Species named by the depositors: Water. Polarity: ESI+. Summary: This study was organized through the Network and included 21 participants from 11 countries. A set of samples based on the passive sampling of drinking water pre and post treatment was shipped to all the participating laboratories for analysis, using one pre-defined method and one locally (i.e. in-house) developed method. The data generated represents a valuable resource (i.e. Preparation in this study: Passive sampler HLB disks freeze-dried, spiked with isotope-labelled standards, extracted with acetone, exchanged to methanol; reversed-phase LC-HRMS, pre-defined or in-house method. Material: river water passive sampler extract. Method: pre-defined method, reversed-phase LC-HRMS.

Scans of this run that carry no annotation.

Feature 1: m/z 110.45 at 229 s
* [97.062,14]
* [93.044,33]
* [91.052,28]
* [79.055,18]
* [79.051,20]
* [77.039,35]
* [77.036,32]
* [70.065,13]
* [70.063,18]
* [67.052,33]
* [66.033,22]
* [65.041,18]
* [65.038,56]
* [59.072,221]
* [58.064,999]
* [56.940,14]
* [56.049,15]
* [56.047,14]
* [55.055,20]
* [55.053,29]
* [53.037,18]
* [51.020,20]

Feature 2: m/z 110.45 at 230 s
* [97.066,18]
* [97.062,26]
* [93.042,37]
* [91.054,13]
* [91.052,18]
* [91.049,13]
* [86.095,18]
* [79.053,21]
* [77.039,47]
* [70.063,15]
* [67.051,20]
* [66.032,17]
* [65.042,13]
* [65.038,59]
* [59.072,254]
* [58.064,999]
* [56.048,17]
* [55.054,32]
* [53.036,17]
* [51.024,15]
* [51.022,18]
* [51.020,15]

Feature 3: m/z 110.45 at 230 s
* [97.064,30]
* [97.060,18]
* [93.045,18]
* [93.042,31]
* [86.094,12]
* [79.054,23]
* [77.040,25]
* [77.036,30]
* [70.064,18]
* [69.068,13]
* [69.044,19]
* [69.042,14]
* [67.053,17]
* [66.032,23]
* [65.036,36]
* [59.072,209]
* [58.064,999]
* [56.049,16]
* [55.055,16]
* [55.052,19]
* [53.038,14]
* [51.022,26]

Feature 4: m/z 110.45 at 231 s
* [97.063,47]
* [97.060,31]
* [97.058,14]
* [93.044,36]
* [93.041,32]
* [91.053,18]
* [79.056,15]
* [79.051,21]
* [77.036,35]
* [70.064,20]
* [67.051,21]
* [66.039,15]
* [66.032,18]
* [65.036,64]
* [59.076,36]
* [59.071,267]
* [58.064,999]
* [55.054,22]
* [55.052,26]
* [53.036,13]
* [51.024,16]
* [51.021,29]

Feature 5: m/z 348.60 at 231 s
* [342.158,147]
* [342.145,300]
* [342.140,259]
* [339.150,142]
* [339.142,177]
* [335.198,158]
* [335.190,278]
* [334.196,515]
* [334.191,487]
* [334.184,999]
* [334.173,279]
* [327.085,152]
* [327.077,215]
* [327.072,197]
* [326.971,152]
* [193.092,167]
* [192.086,512]
* [192.081,411]
* [164.090,204]
* [150.078,235]
* [150.072,174]
* [112.109,209]

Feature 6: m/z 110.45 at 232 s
* [97.062,41]
* [93.042,28]
* [91.057,13]
* [91.050,17]
* [86.094,13]
* [79.053,21]
* [79.050,21]
* [77.036,43]
* [70.064,15]
* [69.044,14]
* [67.053,20]
* [66.033,30]
* [65.038,46]
* [65.035,43]
* [60.074,13]
* [59.072,233]
* [58.064,999]
* [56.049,13]
* [55.055,14]
* [55.052,19]
* [53.037,17]
* [51.020,24]

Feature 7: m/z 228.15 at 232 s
* [224.126,418]
* [190.996,268]
* [173.077,324]
* [165.053,361]
* [165.050,358]
* [155.066,344]
* [121.062,445]
* [119.047,352]
* [119.044,274]
* [111.046,328]
* [111.041,259]
* [107.045,501]
* [105.068,256]
* [93.068,999]
* [91.053,783]
* [83.047,259]
* [79.051,679]
* [77.040,292]
* [77.036,574]
* [58.064,301]
* [58.062,283]
* [55.052,368]

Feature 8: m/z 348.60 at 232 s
* [346.132,127]
* [342.153,220]
* [342.147,364]
* [342.140,169]
* [339.137,191]
* [337.141,124]
* [335.195,156]
* [335.188,153]
* [335.183,177]
* [334.196,354]
* [334.184,999]
* [334.176,383]
* [327.080,257]
* [327.075,240]
* [326.968,170]
* [193.094,281]
* [192.090,296]
* [192.084,480]
* [164.093,199]
* [164.090,185]
* [150.074,172]
* [112.109,186]

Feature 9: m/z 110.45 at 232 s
* [97.063,37]
* [93.046,20]
* [93.042,27]
* [91.050,19]
* [86.096,27]
* [79.054,21]
* [79.051,28]
* [77.036,44]
* [69.043,18]
* [67.053,27]
* [67.051,22]
* [66.033,23]
* [65.039,38]
* [65.036,60]
* [59.071,249]
* [58.063,999]
* [56.049,16]
* [55.055,15]
* [55.053,31]
* [55.051,17]
* [53.037,22]
* [51.022,29]

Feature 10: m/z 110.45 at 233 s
* [97.062,16]
* [93.044,28]
* [93.041,21]
* [92.048,13]
* [91.053,15]
* [86.095,18]
* [86.093,13]
* [80.046,13]
* [79.054,33]
* [79.051,23]
* [77.037,29]
* [77.035,27]
* [70.061,17]
* [66.034,19]
* [66.032,28]
* [65.041,24]
* [65.038,56]
* [59.071,226]
* [58.064,999]
* [56.048,19]
* [55.054,25]
* [51.021,16]

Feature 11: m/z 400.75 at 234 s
* [391.175,178]
* [386.171,182]
* [385.178,185]
* [385.173,391]
* [385.165,350]
* [383.164,170]
* [381.167,174]
* [381.150,196]
* [381.114,259]
* [377.170,168]
* [373.135,227]
* [369.130,170]
* [327.088,177]
* [327.080,235]
* [327.075,163]
* [326.961,170]
* [257.115,469]
* [257.106,638]
* [164.918,199]
* [135.053,172]
* [129.054,572]
* [129.049,999]

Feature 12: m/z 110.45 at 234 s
* [97.066,12]
* [97.063,15]
* [97.059,13]
* [93.044,25]
* [93.041,29]
* [91.052,15]
* [79.050,16]
* [77.037,43]
* [70.065,14]
* [69.044,15]
* [67.053,18]
* [66.032,22]
* [65.038,53]
* [60.074,14]
* [59.071,265]
* [58.064,999]
* [56.048,22]
* [55.054,21]
* [55.052,20]
* [53.036,13]
* [51.022,19]
* [51.020,13]

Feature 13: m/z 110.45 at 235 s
* [97.063,13]
* [93.049,18]
* [93.044,37]
* [92.046,14]
* [86.095,13]
* [79.055,15]
* [79.053,16]
* [79.050,13]
* [77.037,34]
* [77.035,32]
* [70.065,13]
* [70.063,16]
* [67.056,13]
* [67.053,18]
* [66.034,19]
* [65.042,17]
* [65.036,48]
* [59.072,216]
* [58.064,999]
* [55.054,22]
* [53.036,14]
* [51.021,21]

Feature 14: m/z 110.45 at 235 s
* [93.048,12]
* [93.044,30]
* [93.038,14]
* [91.050,17]
* [86.095,16]
* [86.092,14]
* [80.047,12]
* [79.051,17]
* [77.039,37]
* [70.067,11]
* [70.065,13]
* [66.032,18]
* [65.038,49]
* [60.077,16]
* [59.072,248]
* [58.064,999]
* [56.941,14]
* [56.048,14]
* [55.053,23]
* [55.051,15]
* [53.037,11]
* [51.022,16]

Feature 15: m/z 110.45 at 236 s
* [93.046,22]
* [93.044,31]
* [91.053,15]
* [80.050,15]
* [79.054,19]
* [77.039,42]
* [77.036,32]
* [72.933,16]
* [70.063,19]
* [67.050,16]
* [66.032,17]
* [66.030,20]
* [65.036,55]
* [59.071,286]
* [58.064,999]
* [56.941,14]
* [56.050,15]
* [55.055,19]
* [55.053,43]
* [55.051,14]
* [53.036,23]
* [51.021,18]

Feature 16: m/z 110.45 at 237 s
* [93.046,25]
* [93.044,27]
* [93.041,20]
* [91.053,17]
* [91.050,14]
* [79.053,18]
* [77.040,27]
* [77.037,42]
* [77.035,23]
* [70.066,15]
* [70.064,19]
* [67.052,25]
* [66.031,19]
* [65.036,44]
* [59.072,268]
* [58.064,999]
* [56.049,11]
* [56.047,21]
* [55.054,25]
* [55.051,12]
* [53.037,11]
* [51.021,15]

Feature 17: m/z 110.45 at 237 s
* [93.045,30]
* [93.042,38]
* [92.047,19]
* [91.052,20]
* [86.095,17]
* [79.053,15]
* [77.037,39]
* [77.035,25]
* [70.064,18]
* [67.053,16]
* [67.051,14]
* [66.034,15]
* [65.036,50]
* [60.077,18]
* [59.071,263]
* [58.064,999]
* [56.048,14]
* [55.055,26]
* [55.053,35]
* [53.038,21]
* [51.022,20]
* [51.020,15]

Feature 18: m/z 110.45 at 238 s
* [93.048,16]
* [93.045,21]
* [93.042,29]
* [91.054,12]
* [86.094,13]
* [80.048,14]
* [79.053,20]
* [79.050,17]
* [77.037,31]
* [70.065,12]
* [70.063,13]
* [69.042,13]
* [69.033,16]
* [69.030,14]
* [66.032,13]
* [65.036,46]
* [59.072,238]
* [58.064,999]
* [56.940,18]
* [55.056,20]
* [55.054,23]
* [51.022,24]

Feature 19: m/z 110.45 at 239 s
* [93.045,18]
* [93.042,25]
* [92.048,12]
* [91.052,12]
* [86.094,12]
* [79.053,21]
* [77.037,37]
* [70.066,14]
* [70.063,11]
* [69.045,10]
* [69.032,16]
* [67.052,12]
* [66.034,15]
* [66.032,14]
* [65.036,37]
* [59.071,194]
* [58.064,999]
* [56.048,10]
* [55.053,19]
* [53.037,13]
* [51.023,15]
* [51.021,16]

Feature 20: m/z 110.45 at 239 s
* [93.045,24]
* [93.042,30]
* [91.056,17]
* [91.053,18]
* [79.051,20]
* [77.040,32]
* [77.037,35]
* [70.065,20]
* [70.063,22]
* [69.068,14]
* [69.037,17]
* [69.032,34]
* [66.033,15]
* [66.031,16]
* [65.036,52]
* [59.072,279]
* [58.064,999]
* [56.049,20]
* [55.054,25]
* [55.052,35]
* [53.040,14]
* [51.022,18]

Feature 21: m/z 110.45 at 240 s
* [93.042,34]
* [91.053,31]
* [86.099,23]
* [86.095,13]
* [82.063,14]
* [79.054,22]
* [79.051,21]
* [77.039,35]
* [77.036,32]
* [70.064,16]
* [69.036,22]
* [69.032,47]
* [69.030,32]
* [67.052,21]
* [66.033,13]
* [65.038,57]
* [59.075,74]
* [59.071,257]
* [58.064,999]
* [56.048,14]
* [55.053,32]
* [51.022,13]

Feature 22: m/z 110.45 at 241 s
* [93.044,34]
* [92.048,12]
* [91.052,17]
* [86.095,18]
* [79.054,15]
* [79.051,22]
* [77.037,37]
* [77.035,27]
* [70.064,27]
* [69.032,55]
* [67.052,18]
* [66.035,15]
* [66.031,17]
* [65.038,52]
* [59.072,246]
* [58.064,999]
* [56.940,12]
* [56.049,14]
* [56.047,15]
* [55.054,26]
* [55.051,20]
* [51.021,18]

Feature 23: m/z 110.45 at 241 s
* [93.045,32]
* [93.042,27]
* [91.056,13]
* [91.052,18]
* [86.095,21]
* [79.051,13]
* [77.039,38]
* [77.036,38]
* [70.065,17]
* [70.060,13]
* [69.033,46]
* [69.030,35]
* [67.055,15]
* [66.034,16]
* [66.032,23]
* [65.038,53]
* [59.072,255]
* [58.064,999]
* [56.048,20]
* [55.054,21]
* [55.052,26]
* [51.022,15]

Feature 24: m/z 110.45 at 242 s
* [93.042,25]
* [93.040,17]
* [86.095,18]
* [82.051,17]
* [79.053,16]
* [77.042,16]
* [77.037,41]
* [77.035,36]
* [70.064,21]
* [69.035,21]
* [69.032,28]
* [69.030,27]
* [66.033,17]
* [65.040,29]
* [65.036,64]
* [59.071,250]
* [58.064,999]
* [56.050,15]
* [55.054,27]
* [55.052,25]
* [53.037,16]
* [51.022,19]

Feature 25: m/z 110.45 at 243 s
* [93.044,28]
* [93.041,28]
* [86.096,16]
* [86.094,20]
* [80.052,14]
* [79.054,16]
* [77.037,30]
* [77.035,29]
* [70.065,15]
* [69.035,21]
* [69.030,29]
* [66.034,14]
* [66.031,15]
* [65.039,41]
* [65.036,34]
* [65.034,26]
* [59.071,257]
* [58.064,999]
* [56.050,19]
* [55.053,22]
* [53.036,14]
* [51.022,22]

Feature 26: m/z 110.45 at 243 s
* [106.063,13]
* [93.042,37]
* [91.053,18]
* [86.095,14]
* [79.054,14]
* [79.050,17]
* [77.036,39]
* [70.064,26]
* [69.044,17]
* [69.032,19]
* [69.030,12]
* [67.056,12]
* [67.053,13]
* [66.033,14]
* [65.036,42]
* [59.072,269]
* [58.064,999]
* [55.933,12]
* [55.054,20]
* [55.052,16]
* [51.022,24]
* [51.020,15]

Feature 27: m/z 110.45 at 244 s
* [97.062,11]
* [93.042,49]
* [91.053,12]
* [91.050,14]
* [86.094,13]
* [79.055,11]
* [79.053,26]
* [77.037,34]
* [70.064,28]
* [69.045,11]
* [69.031,18]
* [67.053,11]
* [66.032,17]
* [65.036,44]
* [59.072,241]
* [58.064,999]
* [56.940,13]
* [56.047,11]
* [55.932,11]
* [55.053,19]
* [51.023,12]
* [51.021,21]

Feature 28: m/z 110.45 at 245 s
* [93.046,30]
* [93.044,24]
* [91.054,21]
* [91.049,15]
* [86.096,16]
* [79.054,19]
* [77.036,37]
* [70.065,13]
* [70.063,14]
* [69.031,13]
* [67.051,21]
* [66.034,18]
* [66.031,20]
* [65.038,76]
* [59.072,315]
* [58.064,999]
* [56.939,13]
* [56.051,16]
* [55.054,24]
* [53.039,12]
* [51.023,19]
* [51.021,20]

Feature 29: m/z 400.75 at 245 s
* [393.151,163]
* [391.177,163]
* [391.136,165]
* [389.161,171]
* [387.156,234]
* [385.184,179]
* [383.167,242]
* [381.147,166]
* [380.197,248]
* [379.206,364]
* [379.195,999]
* [379.187,577]
* [379.171,163]
* [374.142,163]
* [374.128,164]
* [373.148,162]
* [373.140,198]
* [373.132,268]
* [373.127,173]
* [373.116,222]
* [327.080,185]
* [164.918,251]

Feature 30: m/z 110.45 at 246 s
* [93.042,36]
* [91.053,18]
* [91.050,16]
* [80.047,13]
* [79.053,28]
* [79.050,14]
* [78.041,13]
* [77.037,42]
* [71.046,14]
* [70.063,19]
* [66.032,13]
* [65.042,18]
* [65.038,55]
* [65.035,36]
* [60.074,14]
* [59.072,263]
* [58.064,999]
* [56.048,15]
* [55.054,29]
* [55.052,22]
* [53.037,14]
* [51.021,14]

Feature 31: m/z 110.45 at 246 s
* [93.048,20]
* [93.044,24]
* [93.039,19]
* [91.053,28]
* [91.050,13]
* [86.096,18]
* [79.053,18]
* [77.037,45]
* [71.047,13]
* [70.065,16]
* [67.055,16]
* [67.052,22]
* [66.034,13]
* [66.032,16]
* [65.038,50]
* [59.071,224]
* [58.064,999]
* [55.057,13]
* [55.053,25]
* [55.051,14]
* [51.023,13]
* [51.021,21]

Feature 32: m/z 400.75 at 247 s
* [395.174,158]
* [395.157,169]
* [393.154,165]
* [391.158,139]
* [389.181,177]
* [386.157,141]
* [383.167,158]
* [380.196,198]
* [379.209,322]
* [379.193,999]
* [375.160,163]
* [374.136,136]
* [373.143,241]
* [369.124,146]
* [327.074,193]
* [164.918,291]
* [89.057,200]

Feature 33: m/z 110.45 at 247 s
* [93.042,23]
* [91.053,21]
* [91.049,13]
* [86.095,15]
* [79.054,20]
* [79.050,17]
* [77.037,27]
* [72.935,14]
* [71.048,18]
* [70.065,13]
* [69.042,16]
* [67.055,17]
* [66.033,13]
* [65.038,55]
* [59.072,280]
* [58.064,999]
* [57.071,11]
* [56.942,12]
* [56.048,15]
* [55.053,29]
* [53.038,13]
* [51.021,16]

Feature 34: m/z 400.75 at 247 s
* [395.163,149]
* [393.156,155]
* [391.180,152]
* [391.160,133]
* [386.182,144]
* [384.159,148]
* [383.167,152]
* [380.199,149]
* [380.194,155]
* [379.212,268]
* [379.201,594]
* [379.190,999]
* [379.176,175]
* [379.168,175]
* [379.141,155]
* [377.153,180]
* [375.166,134]
* [375.139,138]
* [373.145,137]
* [373.135,148]
* [327.077,232]
* [164.920,202]

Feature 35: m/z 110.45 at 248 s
* [93.044,28]
* [91.053,22]
* [91.049,15]
* [79.051,28]
* [77.036,34]
* [71.051,17]
* [71.048,17]
* [71.046,17]
* [70.065,19]
* [70.063,24]
* [67.052,25]
* [66.034,20]
* [66.032,27]
* [65.036,79]
* [59.072,240]
* [58.064,999]
* [55.932,17]
* [55.056,22]
* [55.053,31]
* [55.051,32]
* [51.024,16]
* [51.021,18]

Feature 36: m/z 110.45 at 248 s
* [93.042,27]
* [91.054,16]
* [91.052,25]
* [91.048,12]
* [86.094,18]
* [79.053,28]
* [79.049,11]
* [77.039,38]
* [77.036,28]
* [71.048,13]
* [71.046,17]
* [70.064,11]
* [70.061,13]
* [67.055,16]
* [67.051,18]
* [66.033,12]
* [65.038,49]
* [59.071,230]
* [58.064,999]
* [56.940,11]
* [55.053,29]
* [53.035,12]

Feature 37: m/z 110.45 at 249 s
* [93.042,27]
* [91.054,19]
* [91.052,21]
* [86.095,15]
* [79.054,20]
* [79.051,28]
* [79.049,17]
* [77.039,35]
* [77.036,44]
* [71.047,20]
* [70.063,17]
* [67.053,18]
* [66.033,20]
* [65.036,59]
* [65.033,16]
* [59.071,260]
* [58.064,999]
* [56.940,20]
* [56.049,17]
* [55.055,21]
* [55.053,27]
* [51.021,22]

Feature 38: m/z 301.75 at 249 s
* [299.141,300]
* [299.132,374]
* [299.122,374]
* [298.137,300]
* [297.129,407]
* [294.139,300]
* [283.180,300]
* [283.178,300]
* [241.093,300]
* [230.120,611]
* [230.113,424]
* [215.096,300]
* [215.090,374]
* [180.100,377]
* [178.123,226]
* [164.920,300]
* [164.916,454]
* [136.063,776]
* [136.058,999]
* [133.086,518]
* [133.081,506]
* [89.057,917]

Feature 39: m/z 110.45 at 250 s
* [106.067,14]
* [106.063,18]
* [93.046,20]
* [93.042,27]
* [93.040,14]
* [91.054,17]
* [91.052,18]
* [79.053,20]
* [77.037,40]
* [77.035,27]
* [71.047,15]
* [70.066,24]
* [70.063,17]
* [67.052,16]
* [65.038,55]
* [59.072,206]
* [58.064,999]
* [56.940,16]
* [55.055,16]
* [55.053,31]
* [51.022,18]
* [51.020,18]

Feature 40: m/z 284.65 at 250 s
* [282.224,112]
* [282.217,102]
* [279.096,163]
* [279.089,105]
* [266.997,106]
* [213.104,82]
* [201.047,151]
* [201.041,144]
* [201.037,102]
* [177.111,82]
* [177.107,82]
* [174.088,82]
* [164.920,109]
* [149.025,102]
* [149.020,112]
* [134.097,105]
* [134.093,111]
* [133.087,180]
* [133.084,207]
* [133.081,244]
* [90.062,107]
* [89.057,999]

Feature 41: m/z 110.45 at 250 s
* [106.063,22]
* [95.049,16]
* [93.045,26]
* [93.042,31]
* [91.053,15]
* [86.096,16]
* [79.055,38]
* [79.051,23]
* [77.036,43]
* [71.047,17]
* [70.064,29]
* [69.045,26]
* [67.053,16]
* [67.051,17]
* [66.031,18]
* [65.038,63]
* [59.071,258]
* [58.064,999]
* [56.942,21]
* [56.048,16]
* [55.053,21]
* [51.021,21]

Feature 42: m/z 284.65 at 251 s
* [283.118,122]
* [282.221,179]
* [279.087,136]
* [266.995,165]
* [266.990,122]
* [250.966,123]
* [215.081,122]
* [201.045,191]
* [201.041,135]
* [192.104,98]
* [177.111,98]
* [164.920,98]
* [164.916,98]
* [149.025,98]
* [149.020,98]
* [134.100,98]
* [133.086,340]
* [133.083,301]
* [133.079,156]
* [131.087,98]
* [124.073,98]
* [89.056,999]

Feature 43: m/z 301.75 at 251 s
* [284.182,181]
* [283.187,181]
* [283.177,181]
* [283.121,181]
* [281.048,227]
* [230.124,256]
* [230.113,392]
* [230.109,282]
* [229.111,181]
* [177.113,181]
* [177.111,181]
* [177.102,181]
* [136.063,372]
* [136.059,542]
* [136.054,329]
* [133.086,685]
* [133.079,335]
* [111.112,181]
* [89.061,446]
* [89.057,999]
* [70.064,227]
* [69.067,181]

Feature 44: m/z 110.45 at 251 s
* [106.064,21]
* [106.061,23]
* [93.042,34]
* [91.054,15]
* [91.052,12]
* [79.053,37]
* [77.039,42]
* [77.036,44]
* [77.032,12]
* [70.065,22]
* [70.063,17]
* [69.043,12]
* [67.052,14]
* [67.050,13]
* [66.033,19]
* [66.030,12]
* [65.039,40]
* [65.035,34]
* [59.071,246]
* [58.064,999]
* [55.052,17]
* [51.022,27]

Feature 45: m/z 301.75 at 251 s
* [297.129,356]
* [297.124,299]
* [297.122,299]
* [283.175,358]
* [233.012,239]
* [233.010,239]
* [230.118,586]
* [215.096,301]
* [214.082,301]
* [209.092,239]
* [199.079,239]
* [199.065,239]
* [164.920,351]
* [162.012,239]
* [137.060,239]
* [136.064,551]
* [136.058,999]
* [133.089,318]
* [133.084,345]
* [121.062,239]
* [111.115,301]
* [89.056,929]

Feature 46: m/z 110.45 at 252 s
* [106.067,16]
* [106.064,26]
* [93.044,26]
* [93.039,25]
* [92.047,14]
* [91.054,19]
* [79.053,46]
* [77.037,68]
* [77.032,17]
* [70.064,19]
* [69.042,15]
* [67.052,17]
* [66.034,17]
* [66.032,15]
* [65.042,26]
* [65.038,62]
* [59.072,289]
* [58.064,999]
* [56.047,15]
* [55.053,37]
* [51.023,29]
* [51.021,19]

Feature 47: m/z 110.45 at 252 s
* [106.064,27]
* [106.061,24]
* [93.046,22]
* [93.044,35]
* [92.048,21]
* [91.052,19]
* [86.095,16]
* [79.053,39]
* [79.050,18]
* [77.039,49]
* [77.036,65]
* [70.063,16]
* [67.052,15]
* [66.034,17]
* [66.031,19]
* [65.038,44]
* [59.072,264]
* [58.064,999]
* [56.939,17]
* [56.047,24]
* [55.054,26]
* [51.020,30]

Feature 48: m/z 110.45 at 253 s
* [106.069,18]
* [106.063,23]
* [93.046,19]
* [93.042,21]
* [92.050,16]
* [91.053,18]
* [91.050,13]
* [86.095,15]
* [79.054,34]
* [79.051,31]
* [77.037,51]
* [77.035,36]
* [72.935,14]
* [70.064,19]
* [69.043,15]
* [67.050,16]
* [66.034,19]
* [65.038,60]
* [59.071,260]
* [58.064,999]
* [55.053,22]
* [51.022,21]

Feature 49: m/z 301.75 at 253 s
* [297.134,380]
* [297.127,380]
* [245.123,380]
* [245.116,768]
* [245.110,380]
* [243.101,382]
* [230.118,380]
* [227.108,413]
* [227.101,410]
* [201.093,394]
* [201.089,477]
* [199.081,380]
* [199.075,840]
* [195.079,382]
* [186.083,304]
* [183.072,304]
* [173.090,304]
* [172.108,304]
* [167.081,304]
* [160.072,304]
* [136.061,999]
* [133.081,382]

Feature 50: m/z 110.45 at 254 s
* [106.066,14]
* [106.063,17]
* [106.060,16]
* [93.049,14]
* [93.044,27]
* [93.041,28]
* [91.054,15]
* [91.052,18]
* [91.049,14]
* [86.094,13]
* [79.055,20]
* [79.053,32]
* [77.039,60]
* [70.063,17]
* [67.052,22]
* [65.040,26]
* [65.038,64]
* [60.074,14]
* [59.072,197]
* [58.064,999]
* [55.054,29]
* [51.022,20]

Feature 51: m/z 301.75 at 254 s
* [300.125,389]
* [245.118,890]
* [245.114,389]
* [233.016,392]
* [230.115,404]
* [227.104,472]
* [213.089,392]
* [201.099,458]
* [201.089,593]
* [199.081,467]
* [199.073,999]
* [199.067,507]
* [195.079,389]
* [173.095,389]
* [171.079,392]
* [164.927,312]
* [164.918,312]
* [164.091,418]
* [137.108,312]
* [136.063,469]
* [136.058,478]
* [133.086,392]

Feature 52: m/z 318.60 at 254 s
* [316.126,105]
* [315.136,105]
* [315.104,132]
* [312.138,105]
* [311.201,79]
* [311.172,105]
* [311.162,105]
* [311.147,79]
* [311.127,79]
* [310.120,105]
* [302.120,79]
* [263.083,79]
* [259.095,79]
* [251.048,79]
* [230.115,79]
* [215.020,79]
* [203.108,79]
* [151.080,234]
* [150.074,999]
* [123.077,105]
* [58.063,79]

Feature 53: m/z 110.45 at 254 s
* [93.042,32]
* [92.046,13]
* [91.054,15]
* [91.052,16]
* [91.049,12]
* [86.096,16]
* [79.054,19]
* [79.051,19]
* [77.037,49]
* [70.063,16]
* [67.055,11]
* [66.034,23]
* [66.031,14]
* [65.039,45]
* [65.036,46]
* [60.074,17]
* [59.072,272]
* [58.064,999]
* [56.941,16]
* [56.049,14]
* [55.053,19]
* [51.020,18]

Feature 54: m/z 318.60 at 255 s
* [316.161,77]
* [316.154,77]
* [315.144,77]
* [315.139,77]
* [315.134,77]
* [315.124,77]
* [315.121,77]
* [312.150,77]
* [311.144,77]
* [311.102,96]
* [251.048,77]
* [215.026,58]
* [215.020,58]
* [210.087,58]
* [209.114,58]
* [152.067,100]
* [151.084,77]
* [151.080,117]
* [151.077,117]
* [150.076,999]
* [150.067,159]
* [136.058,97]

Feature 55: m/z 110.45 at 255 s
* [93.042,28]
* [91.054,28]
* [86.095,15]
* [79.054,20]
* [77.040,37]
* [77.036,40]
* [70.066,16]
* [70.064,15]
* [67.053,16]
* [66.032,15]
* [66.030,13]
* [65.040,26]
* [65.036,64]
* [59.072,221]
* [58.064,999]
* [56.941,15]
* [56.049,13]
* [55.932,13]
* [55.055,19]
* [55.053,24]
* [51.022,14]
* [51.020,13]

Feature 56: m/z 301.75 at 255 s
* [297.120,374]
* [296.126,377]
* [245.114,487]
* [243.098,374]
* [227.104,650]
* [227.099,418]
* [213.089,526]
* [211.071,377]
* [201.097,385]
* [201.093,672]
* [201.087,572]
* [199.079,911]
* [199.075,999]
* [199.069,740]
* [195.081,374]
* [171.080,394]
* [164.920,377]
* [164.091,639]
* [145.103,300]
* [136.059,374]
* [135.077,300]
* [55.054,300]

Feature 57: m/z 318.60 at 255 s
* [316.144,79]
* [315.146,79]
* [315.099,79]
* [313.158,79]
* [313.123,79]
* [312.175,79]
* [311.139,79]
* [221.123,79]
* [199.081,59]
* [196.086,59]
* [192.080,59]
* [191.078,59]
* [190.082,59]
* [183.077,79]
* [152.063,79]
* [151.085,79]
* [151.080,98]
* [151.078,98]
* [150.079,833]
* [150.074,999]
* [98.981,79]
* [77.037,79]

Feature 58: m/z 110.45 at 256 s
* [93.044,35]
* [91.050,16]
* [79.053,27]
* [79.050,15]
* [77.039,42]
* [77.036,55]
* [70.063,27]
* [67.052,19]
* [66.031,16]
* [65.038,58]
* [65.035,45]
* [60.077,15]
* [59.071,303]
* [58.064,999]
* [56.942,16]
* [56.939,15]
* [56.048,20]
* [55.933,16]
* [55.053,24]
* [53.036,16]
* [51.022,17]
* [51.020,17]

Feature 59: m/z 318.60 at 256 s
* [316.121,87]
* [316.114,109]
* [316.106,87]
* [315.171,87]
* [315.164,87]
* [311.144,87]
* [311.142,87]
* [301.170,66]
* [228.099,66]
* [228.097,66]
* [220.116,122]
* [215.026,87]
* [187.074,87]
* [153.071,87]
* [151.083,87]
* [151.080,145]
* [151.075,87]
* [150.084,225]
* [150.077,999]
* [150.071,483]
* [140.142,110]
* [98.980,87]

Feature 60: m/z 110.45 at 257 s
* [93.045,26]
* [93.041,31]
* [86.096,28]
* [79.054,34]
* [79.051,23]
* [77.035,36]
* [70.063,15]
* [67.052,16]
* [66.033,18]
* [65.038,37]
* [65.035,36]
* [62.928,15]
* [59.072,267]
* [58.064,999]
* [57.890,15]
* [56.939,15]
* [56.050,17]
* [55.055,26]
* [55.053,16]
* [55.051,17]
* [53.035,15]
* [51.021,24]
